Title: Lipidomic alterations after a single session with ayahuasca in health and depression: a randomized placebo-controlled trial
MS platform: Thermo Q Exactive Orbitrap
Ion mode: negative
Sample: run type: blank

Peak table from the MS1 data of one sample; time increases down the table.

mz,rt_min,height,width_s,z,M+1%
363.0427,8.21,1.0e5,9,-,-
202.0295,8.22,1.9e5,6,-,-
375.1664,8.22,1.6e5,12,-,-
366.9932,8.22,1.4e5,30,-,-
408.2867,8.22,1.3e5,13,-,-
298.2471,8.22,1.2e5,6,-,-
217.0883,8.22,1.1e5,19,-,-
178.1238,8.22,1.1e5,10,-,-
431.3371,8.23,1.5e5,4,-,-
182.9886,8.23,1.3e5,10,-,-
357.1919,8.23,1.2e5,21,-,-
315.1812,8.23,1.1e5,5,-,-
341.1963,8.23,1.1e5,4,-,-
509.0646,8.23,1.1e5,5,-,-
122.0328,8.23,9.2e4,4,-,-
548.2581,8.24,3.5e5,47,-,-
336.9644,8.24,2.1e5,35,-,-
243.1238,8.24,1.9e5,26,-,-
431.0302,8.24,1.7e5,7,-,-
112.9822,8.24,1.3e5,19,-,-
126.9872,8.24,1.1e5,4,-,-
173.1181,8.24,1.1e5,10,-,-
438.2776,8.26,2.0e5,34,-,-
411.3484,8.26,1.9e5,26,-,-
463.2932,8.26,1.8e5,14,-,-
387.2032,8.26,1.5e5,37,-,-
318.9951,8.26,1.4e5,23,-,-
465.2350,8.26,1.4e5,10,-,-
437.0254,8.26,1.3e5,18,-,-
561.4513,8.26,9.6e4,7,-,-
298.1566,8.27,1.5e5,23,-,-
201.0770,8.27,1.5e5,8,-,-
543.3042,8.27,1.3e5,12,-,-
621.2081,8.27,1.3e5,9,-,-
283.1917,8.27,1.3e5,24,-,-
381.0333,8.27,1.2e5,29,-,-
203.0295,8.27,1.2e5,13,-,-
466.2820,8.28,2.7e5,13,-,-
217.0132,8.28,2.6e5,34,-,-
446.2608,8.28,2.0e5,13,-,-
